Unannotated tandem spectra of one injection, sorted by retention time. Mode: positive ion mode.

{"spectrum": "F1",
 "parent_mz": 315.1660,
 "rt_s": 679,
 "mz_array": [127.1141, 191.1310, 203.1035, 213.0902, 217.1278, 219.0963, 219.1119, 227.1039, 227.1121, 229.1238, 241.1164, 241.1269, 254.1328, 297.1929],
 "intensity_array": [334, 334, 473, 403, 639, 999, 587, 408, 480, 438, 450, 518, 455, 409]}

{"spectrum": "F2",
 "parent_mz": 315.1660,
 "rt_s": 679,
 "mz_array": [135.0925, 201.0884, 213.0937, 219.1051, 226.1060, 227.0984, 227.1059, 227.1150, 229.1180, 231.1016, 231.1175, 241.1205, 254.1295, 282.1804],
 "intensity_array": [140, 489, 140, 392, 210, 352, 999, 659, 286, 471, 138, 377, 412, 147]}

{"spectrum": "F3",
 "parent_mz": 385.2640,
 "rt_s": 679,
 "mz_array": [81.0680, 82.9459, 105.0691, 167.0689, 178.0963, 211.1170, 255.1222, 256.1021, 301.0965, 325.2405, 345.2366, 351.2100, 367.2596, 371.1506],
 "intensity_array": [222, 211, 388, 500, 222, 477, 233, 222, 244, 255, 999, 255, 233, 222]}

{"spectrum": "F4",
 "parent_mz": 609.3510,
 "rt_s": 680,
 "mz_array": [55.0549, 133.0873, 325.8408, 361.1610, 377.3285, 433.3280, 442.3296, 463.3014, 463.3177, 465.2587, 486.8865, 535.2679, 569.3238, 571.8654],
 "intensity_array": [699, 549, 824, 599, 524, 574, 799, 599, 999, 599, 599, 674, 749, 524]}

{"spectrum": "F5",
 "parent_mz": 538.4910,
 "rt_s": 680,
 "mz_array": [97.0957, 107.9753, 221.1097, 256.2611, 256.2728, 257.2686, 306.8450, 309.2805, 324.0093, 338.1898, 342.0246, 391.4004, 411.2184, 497.2756],
 "intensity_array": [154, 87, 113, 593, 171, 136, 61, 999, 61, 116, 87, 67, 81, 64]}

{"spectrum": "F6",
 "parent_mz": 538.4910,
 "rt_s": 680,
 "mz_array": [93.0718, 256.2588, 256.2672, 257.2729, 274.2747, 281.2430, 309.2831, 332.9948, 388.2589, 416.8164, 481.3101, 491.3744, 493.3222, 508.4126],
 "intensity_array": [73, 527, 999, 118, 131, 121, 157, 118, 96, 96, 80, 77, 185, 172]}

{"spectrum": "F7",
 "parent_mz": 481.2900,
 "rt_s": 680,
 "mz_array": [89.0573, 89.0625, 133.0874, 267.0475, 319.1811, 320.1716, 345.2462, 392.4623, 418.1064, 421.3052, 440.2585, 440.8854, 441.2797, 442.2416],
 "intensity_array": [999, 679, 779, 390, 404, 505, 375, 404, 491, 375, 404, 808, 938, 404]}

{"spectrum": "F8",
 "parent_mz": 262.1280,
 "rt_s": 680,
 "mz_array": [95.0903, 108.0781, 109.1065, 119.0889, 129.0753, 133.1073, 203.0781, 222.1913, 231.1026, 232.1191, 237.1145, 246.1364, 247.1351, 248.1417],
 "intensity_array": [256, 395, 546, 337, 999, 314, 267, 383, 267, 290, 418, 349, 956, 610]}

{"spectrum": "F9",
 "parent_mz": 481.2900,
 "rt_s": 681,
 "mz_array": [89.0608, 129.1046, 133.0818, 217.0532, 251.1757, 265.0947, 271.1437, 283.1664, 311.8590, 381.2206, 385.1478, 398.8553, 438.2456, 441.2904],
 "intensity_array": [255, 242, 255, 172, 153, 166, 159, 153, 280, 178, 172, 172, 185, 999]}

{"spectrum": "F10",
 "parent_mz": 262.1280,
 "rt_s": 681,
 "mz_array": [83.0859, 91.0514, 109.1061, 112.9909, 142.0719, 207.0758, 219.0851, 222.1951, 227.0628, 229.0988, 245.0654, 246.1255, 246.8270, 247.1361],
 "intensity_array": [196, 106, 301, 111, 106, 132, 127, 185, 116, 111, 127, 238, 111, 999]}

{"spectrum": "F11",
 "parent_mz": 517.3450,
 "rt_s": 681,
 "mz_array": [135.1178, 211.2200, 229.0451, 234.1389, 265.1902, 270.1853, 270.2361, 320.8351, 424.8454, 438.2175, 462.8794, 477.2991, 477.3261, 517.3380],
 "intensity_array": [202, 176, 137, 137, 999, 261, 157, 137, 313, 189, 144, 183, 366, 506]}

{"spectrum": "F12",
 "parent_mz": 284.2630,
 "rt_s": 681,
 "mz_array": [60.0445, 71.0877, 81.0727, 135.1241, 136.9388, 147.0740, 159.0867, 169.1102, 172.1721, 173.1757, 227.1648, 228.2328, 228.2459, 243.1683],
 "intensity_array": [211, 124, 158, 134, 63, 90, 77, 69, 999, 201, 79, 215, 107, 79]}

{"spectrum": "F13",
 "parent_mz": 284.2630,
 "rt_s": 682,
 "mz_array": [60.0451, 60.0846, 71.0832, 71.0904, 78.0456, 95.0938, 97.0702, 97.1060, 144.9664, 171.1148, 172.1701, 228.2316, 241.0903, 242.2806],
 "intensity_array": [106, 79, 122, 155, 64, 64, 70, 62, 118, 56, 999, 120, 72, 77]}

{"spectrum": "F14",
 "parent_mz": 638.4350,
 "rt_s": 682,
 "mz_array": [152.0837, 267.2597, 330.2290, 335.0513, 410.2173, 464.1488, 464.3095, 577.4309, 616.3770, 620.3897, 620.4399, 621.4347, 621.4628, 638.4302],
 "intensity_array": [89, 50, 50, 61, 55, 50, 107, 160, 53, 51, 999, 233, 58, 195]}

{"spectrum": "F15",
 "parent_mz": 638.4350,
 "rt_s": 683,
 "mz_array": [441.9914, 600.6300, 620.4417, 621.4415, 638.4358],
 "intensity_array": [47, 49, 999, 316, 120]}

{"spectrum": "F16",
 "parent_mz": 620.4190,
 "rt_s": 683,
 "mz_array": [226.1805, 272.1093, 286.3165, 385.0473, 388.7835, 392.7715, 417.2448, 449.2841, 453.1952, 457.9453, 488.8456, 498.7117, 518.2846, 585.4465],
 "intensity_array": [284, 271, 370, 358, 308, 999, 271, 333, 370, 259, 321, 271, 284, 481]}

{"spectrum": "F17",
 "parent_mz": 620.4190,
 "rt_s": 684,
 "mz_array": [273.2376, 285.1408, 290.1890, 331.2787, 334.1294, 392.2371, 465.2676, 493.2693, 521.1417, 559.2409, 573.2033, 578.3956, 580.2644, 592.3027],
 "intensity_array": [564, 500, 543, 521, 608, 543, 564, 456, 521, 500, 456, 500, 500, 999]}

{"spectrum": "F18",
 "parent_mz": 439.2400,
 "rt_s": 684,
 "mz_array": [141.9724, 149.0232, 158.0742, 203.1103, 271.0629, 281.1350, 305.9703, 323.1977, 327.1411, 327.1551, 328.1395, 328.1550, 358.1343, 398.1905],
 "intensity_array": [70, 41, 52, 43, 52, 100, 66, 69, 999, 262, 93, 163, 49, 49]}

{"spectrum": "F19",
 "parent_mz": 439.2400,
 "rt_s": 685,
 "mz_array": [207.0597, 207.0736, 211.0598, 211.0729, 253.0673, 267.1267, 271.0660, 281.1328, 281.1471, 327.1409, 327.1554, 328.1423, 328.1588, 383.2093],
 "intensity_array": [79, 112, 64, 76, 97, 71, 57, 167, 58, 999, 366, 322, 76, 59]}

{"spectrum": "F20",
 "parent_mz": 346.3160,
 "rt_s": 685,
 "mz_array": [68.0611, 107.0890, 113.0427, 118.0496, 175.0628, 177.1656, 179.9896, 181.0707, 189.1684, 247.1122, 260.2422, 273.1789, 287.0892, 301.2697],
 "intensity_array": [594, 434, 622, 405, 478, 492, 507, 536, 999, 434, 536, 507, 622, 434]}

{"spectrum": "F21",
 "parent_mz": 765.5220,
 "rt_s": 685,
 "mz_array": [120.0875, 154.0427, 222.0792, 280.1198, 283.2437, 301.0724, 367.2926, 415.9734, 418.9510, 427.4784, 435.1917, 445.1422, 481.4701, 552.0997],
 "intensity_array": [685, 514, 571, 885, 514, 514, 571, 742, 514, 514, 999, 542, 685, 542]}

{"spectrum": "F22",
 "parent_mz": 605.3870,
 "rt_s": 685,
 "mz_array": [125.9420, 132.9913, 180.1060, 219.2102, 230.1402, 237.1512, 286.7447, 379.2574, 437.2080, 437.2209, 438.2194, 524.6393, 561.3875, 591.6307],
 "intensity_array": [600, 535, 514, 428, 471, 600, 557, 728, 514, 999, 493, 621, 685, 535]}

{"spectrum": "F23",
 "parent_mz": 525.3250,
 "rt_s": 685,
 "mz_array": [210.2092, 221.0939, 221.1476, 247.0914, 256.2649, 263.7351, 297.2773, 307.1789, 327.1971, 333.6660, 341.0746, 406.8357, 427.2169, 470.2647],
 "intensity_array": [612, 530, 571, 510, 999, 510, 836, 632, 795, 571, 551, 510, 795, 612]}

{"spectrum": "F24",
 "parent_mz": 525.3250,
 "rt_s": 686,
 "mz_array": [70.0728, 89.0650, 133.0913, 175.0402, 256.2707, 269.2420, 282.1945, 327.2024, 336.3351, 384.0676, 402.7954, 485.2615, 489.3666, 508.4420],
 "intensity_array": [279, 195, 999, 168, 196, 131, 131, 210, 179, 147, 131, 152, 131, 137]}

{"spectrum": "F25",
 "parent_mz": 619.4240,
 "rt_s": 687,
 "mz_array": [107.9663, 134.0578, 170.0992, 203.0755, 219.0968, 264.1394, 301.0861, 329.1968, 332.1903, 467.1004, 477.8198, 490.8695, 537.9658, 544.4046],
 "intensity_array": [999, 333, 351, 648, 407, 389, 555, 370, 463, 481, 407, 407, 351, 610]}

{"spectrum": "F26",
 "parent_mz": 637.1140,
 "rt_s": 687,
 "mz_array": [149.0862, 254.1385, 302.8404, 309.2845, 403.1502, 405.1035, 455.8945, 485.2950, 490.3171, 532.1494, 540.4482, 572.8171, 619.3549, 620.3229],
 "intensity_array": [569, 307, 307, 323, 277, 338, 999, 292, 400, 753, 430, 307, 292, 323]}

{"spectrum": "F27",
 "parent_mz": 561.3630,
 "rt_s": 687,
 "mz_array": [205.1233, 209.0923, 214.1297, 216.1373, 240.9382, 250.0344, 281.1286, 284.1515, 292.1903, 411.8345, 429.0312, 521.3357, 521.3719, 559.8474],
 "intensity_array": [699, 899, 474, 500, 449, 474, 974, 550, 474, 474, 550, 999, 624, 524]}

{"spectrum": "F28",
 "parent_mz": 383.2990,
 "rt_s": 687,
 "mz_array": [55.0497, 81.0688, 83.0880, 84.0558, 95.0829, 95.0893, 98.1022, 109.1039, 147.1285, 156.1387, 164.1517, 196.1722, 219.1324, 343.1847],
 "intensity_array": [85, 160, 127, 106, 118, 212, 94, 179, 197, 999, 136, 94, 115, 130]}

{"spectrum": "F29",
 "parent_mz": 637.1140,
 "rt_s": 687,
 "mz_array": [256.0817, 315.1216, 316.2605, 339.0874, 381.9916, 410.8600, 431.8779, 452.2814, 475.2650, 495.2866, 561.2130, 574.4494, 601.4562],
 "intensity_array": [413, 413, 652, 391, 478, 717, 434, 391, 500, 434, 413, 999, 434]}

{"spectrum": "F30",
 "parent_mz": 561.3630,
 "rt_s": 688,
 "mz_array": [158.9668, 199.0914, 205.1151, 229.1203, 273.9586, 321.1209, 344.9693, 367.1893, 369.2632, 437.6749, 447.3153, 455.2994, 479.3451, 512.8054],
 "intensity_array": [615, 999, 538, 692, 487, 487, 564, 794, 640, 564, 615, 615, 512, 512]}

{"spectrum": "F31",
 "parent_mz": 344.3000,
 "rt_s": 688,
 "mz_array": [55.0576, 145.0914, 160.8734, 161.0558, 173.0830, 215.8667, 229.1100, 239.1255, 257.1359, 308.2469, 316.1031, 326.2948, 327.1331, 328.9759],
 "intensity_array": [999, 415, 622, 679, 490, 434, 396, 716, 453, 735, 396, 565, 528, 453]}

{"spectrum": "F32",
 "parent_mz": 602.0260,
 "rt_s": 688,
 "mz_array": [147.1196, 263.1373, 411.7513, 432.2558, 434.1008, 457.2875, 476.1225, 517.2601, 521.3166, 532.7333, 543.0541, 588.3694, 602.0190],
 "intensity_array": [422, 400, 444, 533, 666, 400, 533, 688, 444, 821, 466, 644, 999]}

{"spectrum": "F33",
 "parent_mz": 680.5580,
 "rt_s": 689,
 "mz_array": [89.0583, 193.9092, 229.1292, 301.0931, 377.2382, 399.1101, 430.0613, 465.0443, 528.2026, 575.0109, 577.5155, 579.8868, 582.3086, 646.2573],
 "intensity_array": [378, 454, 378, 575, 348, 500, 484, 439, 500, 469, 999, 424, 545, 454]}

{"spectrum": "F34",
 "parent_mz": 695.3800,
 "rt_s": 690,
 "mz_array": [326.9695, 354.1653, 389.1874, 423.1090, 452.2979, 492.7973, 534.7300, 561.0654, 564.9546, 571.7120, 649.3900, 654.9713, 673.1371, 695.3826],
 "intensity_array": [106, 118, 110, 94, 94, 86, 98, 94, 283, 98, 149, 114, 200, 999]}

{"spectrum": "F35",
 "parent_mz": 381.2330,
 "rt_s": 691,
 "mz_array": [95.0890, 157.1095, 163.1465, 179.0491, 185.0381, 203.0300, 207.0583, 261.1175, 263.1236, 279.1276, 292.9759, 350.2190, 364.3600, 381.2387],
 "intensity_array": [428, 294, 196, 303, 232, 196, 259, 277, 250, 196, 214, 259, 999, 357]}

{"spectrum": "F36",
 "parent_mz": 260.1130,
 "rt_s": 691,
 "mz_array": [81.0725, 99.0885, 104.0410, 121.0981, 141.0664, 228.1514, 244.1056, 244.1232, 244.9116, 245.1214, 246.1227, 254.0337, 258.1281, 258.1399],
 "intensity_array": [47, 119, 43, 47, 49, 100, 43, 84, 123, 999, 115, 45, 76, 174]}

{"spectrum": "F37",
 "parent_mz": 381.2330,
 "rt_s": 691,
 "mz_array": [96.9265, 157.9567, 196.9586, 199.0120, 203.1830, 237.1444, 249.1604, 289.0870, 295.1718, 310.1474, 325.1923, 335.1501, 337.2595, 341.2301],
 "intensity_array": [596, 338, 500, 999, 419, 532, 403, 338, 419, 338, 354, 354, 435, 387]}

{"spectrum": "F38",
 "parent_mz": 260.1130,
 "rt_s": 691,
 "mz_array": [120.0390, 120.0888, 219.0527, 219.1008, 220.1139, 244.1142, 245.1203, 246.0688, 246.1175],
 "intensity_array": [67, 45, 43, 75, 41, 162, 999, 45, 179]}

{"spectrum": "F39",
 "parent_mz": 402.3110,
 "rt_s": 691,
 "mz_array": [78.9859, 95.0892, 121.1059, 134.0658, 152.0696, 174.0140, 185.0879, 192.0931, 221.1227, 233.1639, 235.0121, 260.1532, 290.2105, 362.3120],
 "intensity_array": [215, 226, 462, 226, 236, 494, 301, 215, 999, 408, 226, 226, 322, 247]}

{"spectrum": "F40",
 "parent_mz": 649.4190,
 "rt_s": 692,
 "mz_array": [229.9766, 239.1266, 286.1782, 459.2623, 466.9207, 485.3764, 546.5244, 569.4158, 602.4957, 609.2375, 610.2879, 619.3806, 622.4061, 649.4166],
 "intensity_array": [84, 78, 64, 96, 67, 67, 142, 107, 110, 73, 67, 93, 139, 999]}

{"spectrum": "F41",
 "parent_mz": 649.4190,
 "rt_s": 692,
 "mz_array": [177.1307, 194.0895, 267.8386, 296.2108, 319.2281, 327.1426, 336.7972, 339.2751, 454.2774, 504.8099, 575.9856, 589.9737, 621.4252, 639.4102],
 "intensity_array": [263, 263, 273, 379, 305, 452, 252, 463, 252, 315, 326, 568, 315, 999]}

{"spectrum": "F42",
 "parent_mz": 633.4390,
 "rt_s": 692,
 "mz_array": [80.9501, 96.9305, 163.1521, 164.9356, 259.1282, 283.2616, 409.2288, 429.2724, 471.2991, 497.4735, 615.3635, 616.4387, 621.1319, 633.4389],
 "intensity_array": [67, 101, 67, 64, 111, 94, 80, 91, 70, 74, 84, 131, 77, 999]}

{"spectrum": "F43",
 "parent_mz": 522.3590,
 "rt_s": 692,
 "mz_array": [126.0958, 166.1268, 206.8972, 226.2472, 266.1479, 334.2343, 360.3345, 389.2548, 425.2693, 438.2218, 460.2058, 483.2550, 505.3373, 522.3575],
 "intensity_array": [707, 340, 410, 340, 453, 396, 340, 467, 722, 354, 523, 594, 396, 999]}

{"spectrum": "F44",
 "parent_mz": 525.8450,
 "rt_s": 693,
 "mz_array": [133.0915, 177.1118, 219.1414, 256.2679, 274.1618, 283.1796, 309.0923, 327.1878, 428.2445, 464.4295, 480.2955, 485.3595, 489.3376, 525.8450],
 "intensity_array": [129, 64, 75, 72, 75, 105, 87, 59, 59, 67, 98, 59, 67, 999]}

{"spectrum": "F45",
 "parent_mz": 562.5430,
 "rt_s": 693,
 "mz_array": [138.0702, 165.0153, 185.1075, 221.1658, 241.8528, 281.2967, 309.7513, 310.2095, 402.8768, 439.8162, 456.3326, 501.3534, 505.2949, 522.3936],
 "intensity_array": [147, 141, 253, 165, 124, 230, 118, 118, 194, 259, 130, 118, 141, 999]}

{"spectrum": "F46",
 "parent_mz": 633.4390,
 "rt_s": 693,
 "mz_array": [175.0472, 232.9009, 244.1705, 273.0765, 280.0949, 283.1576, 388.1273, 435.9254, 470.3780, 503.2994, 551.0184, 589.2545, 606.4088, 625.1849],
 "intensity_array": [448, 448, 999, 465, 327, 362, 396, 517, 775, 345, 327, 465, 327, 741]}

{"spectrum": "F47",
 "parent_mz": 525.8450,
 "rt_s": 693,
 "mz_array": [133.0847, 135.1024, 226.9463, 247.1613, 256.2770, 263.2380, 289.2798, 322.6810, 348.6837, 361.1954, 460.8002, 486.3625, 491.3481, 525.8383],
 "intensity_array": [380, 118, 144, 144, 155, 155, 123, 155, 514, 123, 123, 123, 134, 999]}

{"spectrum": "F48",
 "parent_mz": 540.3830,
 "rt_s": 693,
 "mz_array": [133.0801, 133.0878, 178.1133, 250.0797, 314.0376, 325.2423, 331.0235, 440.8073, 440.8325, 499.3496, 522.3945, 523.3995],
 "intensity_array": [82, 146, 42, 91, 40, 49, 72, 44, 49, 47, 999, 216]}

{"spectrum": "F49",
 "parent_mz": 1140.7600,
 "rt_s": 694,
 "mz_array": [396.1452, 396.1642, 415.3016, 419.9037, 733.8870, 735.8363, 748.1133, 774.6588, 809.2234, 810.4581, 893.8932, 960.6578, 992.1500, 1135.5525],
 "intensity_array": [391, 391, 391, 391, 391, 760, 500, 435, 391, 999, 478, 630, 565, 717]}

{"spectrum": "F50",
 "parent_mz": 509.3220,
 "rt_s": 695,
 "mz_array": [89.0663, 119.0861, 123.1268, 185.0176, 197.0814, 223.1728, 231.1030, 280.1949, 353.1055, 439.0494, 469.0157, 469.3594, 507.6720, 509.3146],
 "intensity_array": [771, 357, 971, 471, 343, 428, 999, 357, 343, 571, 385, 428, 343, 357]}

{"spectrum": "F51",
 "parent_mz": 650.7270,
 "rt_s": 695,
 "mz_array": [290.1583, 302.7954, 343.2645, 385.0998, 391.2007, 401.2286, 454.7657, 546.8096, 565.3521, 574.7769, 615.3407, 631.2057],
 "intensity_array": [740, 666, 851, 814, 666, 851, 888, 814, 666, 999, 666, 666]}

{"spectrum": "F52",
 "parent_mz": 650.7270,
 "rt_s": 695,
 "mz_array": [147.1241, 149.0438, 315.1180, 353.1700, 375.2131, 381.8500, 383.8655, 436.7999, 437.7612, 495.2467, 609.4220, 610.9538, 634.1309, 634.4589],
 "intensity_array": [425, 595, 425, 425, 447, 532, 808, 447, 489, 510, 999, 468, 638, 532]}

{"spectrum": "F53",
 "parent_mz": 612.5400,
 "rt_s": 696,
 "mz_array": [96.9280, 206.1165, 225.8802, 255.2316, 256.2373, 283.2641, 284.2701, 359.2359, 531.0015, 571.3260],
 "intensity_array": [71, 42, 48, 999, 68, 984, 153, 49, 40, 45]}

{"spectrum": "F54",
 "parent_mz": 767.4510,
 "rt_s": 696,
 "mz_array": [327.1537, 393.7370, 433.1727, 514.0467, 549.3518, 571.2033, 583.3033, 706.4513, 709.4976, 739.8552, 752.8446, 767.4607],
 "intensity_array": [28, 28, 29, 43, 43, 27, 31, 52, 123, 101, 31, 999]}

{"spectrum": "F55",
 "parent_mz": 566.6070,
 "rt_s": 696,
 "mz_array": [115.0296, 149.1351, 157.0614, 250.9161, 283.2432, 323.1995, 336.3350, 345.1183, 394.9123, 481.2924, 483.2803, 489.4504, 512.3676, 531.3282],
 "intensity_array": [338, 441, 999, 376, 558, 363, 325, 480, 363, 338, 415, 480, 389, 584]}

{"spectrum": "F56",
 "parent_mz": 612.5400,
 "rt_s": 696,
 "mz_array": [175.0409, 194.0671, 255.2311, 255.2432, 256.2298, 283.2650, 284.2794, 555.4410],
 "intensity_array": [70, 40, 457, 130, 46, 999, 140, 64]}

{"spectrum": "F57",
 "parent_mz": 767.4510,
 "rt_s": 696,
 "mz_array": [308.8833, 353.1664, 389.2049, 463.9932, 479.3348, 534.8871, 535.3568, 598.3293, 644.7881, 714.3500, 722.6612, 727.2755, 727.3745, 767.4566],
 "intensity_array": [31, 31, 34, 67, 31, 34, 31, 33, 53, 36, 37, 70, 33, 999]}

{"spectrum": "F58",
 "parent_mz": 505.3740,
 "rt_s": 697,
 "mz_array": [220.0279, 259.1382, 298.1447, 300.1553, 305.2213, 306.2046, 306.2217, 307.2048, 307.2135, 312.3368, 432.3825, 464.2104, 465.3446, 505.3809],
 "intensity_array": [51, 62, 53, 130, 66, 999, 148, 146, 46, 55, 90, 50, 272, 287]}

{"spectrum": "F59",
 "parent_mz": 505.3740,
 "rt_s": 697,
 "mz_array": [290.9983, 297.1775, 306.2093, 307.1964, 307.2070, 307.2233, 339.2253, 363.7443, 391.2091, 400.9825, 418.3266, 466.1922, 487.3832, 487.4182],
 "intensity_array": [76, 67, 999, 104, 63, 63, 61, 101, 118, 92, 59, 69, 153, 76]}

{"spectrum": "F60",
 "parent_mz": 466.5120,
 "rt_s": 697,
 "mz_array": [96.9293, 137.0996, 217.0876, 285.1728, 335.2336, 379.2597, 386.1873, 392.0986, 421.2680, 426.2481, 426.3152, 427.2937, 431.3025, 449.2458],
 "intensity_array": [896, 717, 666, 948, 563, 640, 973, 743, 845, 837, 717, 538, 999, 615]}

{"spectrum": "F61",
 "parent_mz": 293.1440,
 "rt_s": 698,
 "mz_array": [79.0535, 79.0620, 91.0569, 92.9839, 127.0576, 134.0963, 149.0195, 171.0623, 179.0150, 186.9101, 201.0416, 203.0710, 224.1647, 251.1508],
 "intensity_array": [273, 306, 273, 375, 238, 273, 375, 250, 999, 250, 250, 295, 386, 238]}

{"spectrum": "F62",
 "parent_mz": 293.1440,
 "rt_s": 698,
 "mz_array": [91.0527, 91.0566, 95.0928, 107.0874, 147.0099, 168.1741, 208.1151, 237.0903, 263.1131, 263.1694, 264.1737, 277.0766, 278.1077, 278.1915],
 "intensity_array": [382, 999, 277, 237, 376, 237, 237, 415, 445, 564, 237, 415, 366, 267]}

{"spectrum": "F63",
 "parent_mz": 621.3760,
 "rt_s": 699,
 "mz_array": [103.0762, 217.0788, 334.8261, 344.7978, 357.0323, 389.2540, 411.0226, 411.9527, 422.3040, 509.2892, 529.2438, 551.9092, 580.3331, 609.6469],
 "intensity_array": [999, 421, 526, 491, 386, 333, 350, 350, 526, 386, 350, 386, 666, 386]}

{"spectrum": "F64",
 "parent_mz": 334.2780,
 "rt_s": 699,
 "mz_array": [79.0522, 81.0710, 93.0713, 95.0868, 105.0711, 107.0935, 109.1028, 121.1013, 123.1178, 131.0892, 135.1197, 149.1318, 317.2868, 317.2988],
 "intensity_array": [200, 672, 198, 999, 202, 220, 788, 400, 288, 163, 338, 406, 400, 303]}

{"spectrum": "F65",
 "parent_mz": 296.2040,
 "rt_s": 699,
 "mz_array": [83.0578, 97.0697, 107.0865, 129.0739, 164.9915, 178.0750, 194.0980, 195.0596, 196.1216, 214.1176, 238.1538, 239.2146, 252.1725, 267.1501],
 "intensity_array": [999, 691, 769, 369, 553, 461, 354, 399, 538, 354, 461, 538, 553, 553]}

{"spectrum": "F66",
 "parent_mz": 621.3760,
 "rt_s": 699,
 "mz_array": [101.0629, 243.0650, 278.1766, 309.2021, 333.1795, 369.4279, 390.2665, 522.4682, 581.2354, 581.3108, 607.3322, 617.2510, 619.6122, 621.3740],
 "intensity_array": [139, 139, 145, 341, 168, 150, 156, 249, 133, 122, 145, 382, 231, 999]}

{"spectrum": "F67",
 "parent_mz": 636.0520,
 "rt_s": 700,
 "mz_array": [145.0901, 159.1285, 326.0968, 359.2592, 359.2751, 431.1850, 432.9340, 480.3154, 595.2272, 601.3918, 608.1231, 608.3903, 617.3863, 628.8313],
 "intensity_array": [940, 588, 676, 734, 705, 676, 646, 705, 734, 999, 617, 705, 676, 617]}

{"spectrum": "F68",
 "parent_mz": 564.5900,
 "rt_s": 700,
 "mz_array": [80.9526, 85.0455, 107.9697, 275.1210, 313.1776, 337.1840, 376.7865, 441.8095, 442.8231, 450.1747, 487.7306, 506.1091, 524.2906, 530.4581],
 "intensity_array": [258, 827, 365, 333, 344, 279, 333, 999, 376, 268, 537, 301, 311, 290]}

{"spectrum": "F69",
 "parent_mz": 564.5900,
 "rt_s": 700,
 "mz_array": [239.0553, 247.2476, 250.1768, 265.1145, 280.1673, 367.1241, 373.0594, 384.7466, 391.9926, 419.2810, 442.8054, 482.9632, 547.3828, 552.3361],
 "intensity_array": [191, 275, 175, 308, 233, 183, 233, 183, 183, 250, 999, 175, 191, 200]}

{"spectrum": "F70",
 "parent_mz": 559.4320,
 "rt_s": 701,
 "mz_array": [67.0520, 122.0330, 201.1879, 222.1234, 223.1292, 249.0798, 369.9768, 383.2104, 398.1485, 399.2156, 414.0604, 430.0771, 440.1700, 518.3358],
 "intensity_array": [298, 343, 283, 358, 283, 999, 298, 298, 358, 373, 328, 328, 313, 388]}

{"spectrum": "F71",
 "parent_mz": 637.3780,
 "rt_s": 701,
 "mz_array": [237.1197, 255.2335, 281.2521, 390.2007, 395.2151, 409.0309, 424.2062, 467.7636, 473.9194, 485.0265, 491.3503, 580.2956, 597.8189, 637.3818],
 "intensity_array": [194, 221, 168, 148, 188, 141, 221, 161, 221, 168, 392, 295, 221, 999]}

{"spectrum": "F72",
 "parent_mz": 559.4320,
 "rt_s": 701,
 "mz_array": [99.0035, 164.0378, 203.0612, 222.1187, 222.1301, 235.1331, 241.1548, 241.2231, 491.3174, 499.3925, 520.2703, 528.2017, 540.2255, 542.0836],
 "intensity_array": [512, 563, 538, 589, 948, 563, 615, 538, 743, 666, 999, 538, 845, 768]}

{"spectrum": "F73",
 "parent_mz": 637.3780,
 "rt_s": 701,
 "mz_array": [116.9909, 152.0692, 206.1279, 255.1825, 255.2278, 298.9507, 362.2686, 373.0595, 393.2772, 489.2062, 491.3062, 541.2915, 545.4937, 637.3768],
 "intensity_array": [99, 138, 126, 107, 103, 84, 95, 92, 99, 95, 84, 88, 378, 999]}

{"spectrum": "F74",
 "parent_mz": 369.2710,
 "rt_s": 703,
 "mz_array": [107.0568, 124.1135, 133.1124, 152.0579, 179.0710, 184.9894, 211.1024, 220.1472, 249.1414, 249.1513, 324.3262, 327.0760, 352.2111, 352.3026],
 "intensity_array": [854, 454, 436, 436, 581, 654, 636, 527, 924, 781, 781, 454, 999, 563]}

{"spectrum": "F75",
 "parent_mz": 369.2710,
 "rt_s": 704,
 "mz_array": [111.0559, 117.9642, 137.0569, 147.0844, 157.1145, 213.0861, 223.1389, 224.1044, 236.1364, 251.1079, 253.1029, 255.2148, 324.3254, 329.2471],
 "intensity_array": [500, 294, 543, 294, 852, 309, 500, 999, 426, 367, 323, 382, 352, 352]}

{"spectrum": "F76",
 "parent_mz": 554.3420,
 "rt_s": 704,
 "mz_array": [97.1092, 133.0913, 140.9576, 251.1533, 259.1212, 279.0850, 294.1906, 372.1106, 394.2468, 437.8295, 444.3986, 513.3704, 515.1265, 519.3538],
 "intensity_array": [999, 687, 520, 520, 583, 687, 604, 520, 749, 520, 604, 645, 624, 999]}

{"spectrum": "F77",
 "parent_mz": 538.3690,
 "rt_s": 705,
 "mz_array": [134.0723, 186.1556, 277.0542, 281.0734, 283.2672, 317.2343, 322.2696, 325.1362, 395.2240, 395.2554, 494.3925, 494.4154, 497.2863, 521.4094],
 "intensity_array": [312, 325, 499, 300, 474, 786, 300, 349, 999, 287, 499, 637, 349, 325]}

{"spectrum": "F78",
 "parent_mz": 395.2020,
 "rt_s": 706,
 "mz_array": [98.9852, 124.9361, 124.9429, 135.1178, 209.2281, 227.0561, 244.1342, 255.0744, 265.9160, 283.1086, 313.1431, 335.3381, 338.2111, 355.2320],
 "intensity_array": [167, 999, 367, 347, 264, 201, 181, 604, 181, 666, 257, 215, 222, 187]}

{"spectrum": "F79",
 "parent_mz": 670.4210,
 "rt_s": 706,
 "mz_array": [216.1343, 271.1191, 303.1777, 339.1965, 395.2308, 455.3380, 494.2598, 578.3566, 586.5005, 622.3816, 630.1251, 670.4254],
 "intensity_array": [51, 56, 48, 54, 51, 67, 59, 48, 48, 80, 51, 999]}

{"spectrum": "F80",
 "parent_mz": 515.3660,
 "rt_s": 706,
 "mz_array": [96.0446, 98.9248, 234.2093, 254.8318, 275.1754, 303.0168, 319.0659, 341.1534, 384.2140, 394.1187, 395.6509, 480.3309, 497.3240, 515.3629],
 "intensity_array": [358, 333, 345, 679, 506, 296, 321, 296, 999, 370, 321, 345, 370, 729]}

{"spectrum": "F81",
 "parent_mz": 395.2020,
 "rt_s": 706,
 "mz_array": [98.9919, 124.9430, 127.1146, 175.1522, 196.9306, 219.1008, 229.0776, 255.0921, 283.0997, 283.1082, 295.8975, 327.3624, 338.2129, 389.1917],
 "intensity_array": [317, 999, 519, 269, 279, 298, 230, 240, 455, 844, 230, 259, 595, 461]}

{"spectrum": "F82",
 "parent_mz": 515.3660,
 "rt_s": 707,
 "mz_array": [118.9319, 151.1298, 170.9943, 189.0186, 224.9790, 317.1771, 359.0949, 393.1877, 395.2226, 427.2941, 448.2556, 465.4598, 471.2736, 473.3268],
 "intensity_array": [761, 666, 412, 397, 523, 428, 428, 460, 603, 412, 555, 999, 365, 365]}

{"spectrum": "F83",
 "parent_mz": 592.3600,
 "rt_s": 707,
 "mz_array": [220.1491, 248.1068, 272.1723, 280.1919, 287.1152, 294.2273, 348.2294, 397.1783, 424.0581, 510.9622, 517.3124, 542.5408, 577.9826, 592.3590],
 "intensity_array": [283, 125, 131, 190, 131, 136, 239, 136, 196, 250, 185, 185, 158, 999]}

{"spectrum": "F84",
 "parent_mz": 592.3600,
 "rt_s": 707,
 "mz_array": [173.1107, 185.1307, 186.1165, 237.2159, 248.1380, 357.1983, 364.9796, 365.2213, 413.0497, 469.1459, 503.3661, 530.3465, 574.3165, 575.3068],
 "intensity_array": [531, 468, 425, 574, 616, 744, 510, 510, 510, 957, 489, 999, 702, 447]}

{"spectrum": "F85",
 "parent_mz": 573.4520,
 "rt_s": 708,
 "mz_array": [156.9504, 203.0682, 236.1341, 236.1442, 237.1329, 238.1407, 301.1353, 332.3132, 386.9602, 471.7435, 482.2263, 513.4503, 536.8781, 549.3582],
 "intensity_array": [94, 91, 999, 622, 131, 207, 91, 102, 160, 98, 98, 193, 91, 87]}

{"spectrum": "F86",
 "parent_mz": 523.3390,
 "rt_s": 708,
 "mz_array": [151.1510, 201.0919, 211.0867, 211.1013, 267.1176, 303.0056, 305.1779, 380.2312, 395.2365, 396.2312, 452.3686, 457.2831, 462.2368, 505.4438],
 "intensity_array": [590, 334, 636, 999, 456, 289, 367, 300, 445, 746, 378, 300, 412, 401]}

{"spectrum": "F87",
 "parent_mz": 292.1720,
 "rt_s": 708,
 "mz_array": [91.0591, 119.0878, 123.0483, 141.8820, 175.0202, 195.0955, 237.1240, 249.1490, 262.1447, 264.1627, 274.1888, 277.0894, 290.1856, 292.1740],
 "intensity_array": [999, 590, 500, 409, 954, 454, 636, 590, 522, 454, 863, 657, 568, 545]}

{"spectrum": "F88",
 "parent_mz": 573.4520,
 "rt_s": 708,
 "mz_array": [85.0674, 91.0778, 193.1372, 208.9928, 236.1385, 237.1446, 359.3130, 395.2300],
 "intensity_array": [59, 64, 149, 44, 999, 76, 48, 53]}

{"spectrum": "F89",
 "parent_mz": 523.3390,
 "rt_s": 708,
 "mz_array": [109.1025, 144.9312, 160.0917, 211.0914, 211.1057, 212.1040, 233.0929, 259.1854, 267.1222, 313.2839, 314.2835, 352.8601, 477.3387, 506.2375],
 "intensity_array": [327, 281, 336, 999, 717, 772, 418, 309, 345, 463, 327, 254, 263, 463]}

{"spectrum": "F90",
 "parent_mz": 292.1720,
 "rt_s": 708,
 "mz_array": [91.0586, 131.0870, 137.0098, 164.8748, 188.1160, 201.0591, 218.0879, 221.1158, 236.1323, 236.1460, 249.1605, 264.1789, 275.1078, 277.0995],
 "intensity_array": [381, 228, 371, 428, 285, 314, 257, 219, 999, 780, 238, 209, 209, 437]}

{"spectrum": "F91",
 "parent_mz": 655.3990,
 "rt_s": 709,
 "mz_array": [180.9004, 363.1304, 378.2090, 395.2133, 437.1578, 450.8766, 482.3901, 514.1037, 558.4279, 596.2775, 611.9150, 613.3349, 632.1917, 655.4084],
 "intensity_array": [93, 122, 142, 61, 78, 125, 93, 133, 72, 61, 72, 70, 87, 999]}

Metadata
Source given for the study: cover crops
Preparation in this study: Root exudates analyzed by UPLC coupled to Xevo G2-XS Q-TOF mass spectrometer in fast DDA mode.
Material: root exudate
Dataset: CoverCrop RootExudates LCMS/MS DDA
MassIVE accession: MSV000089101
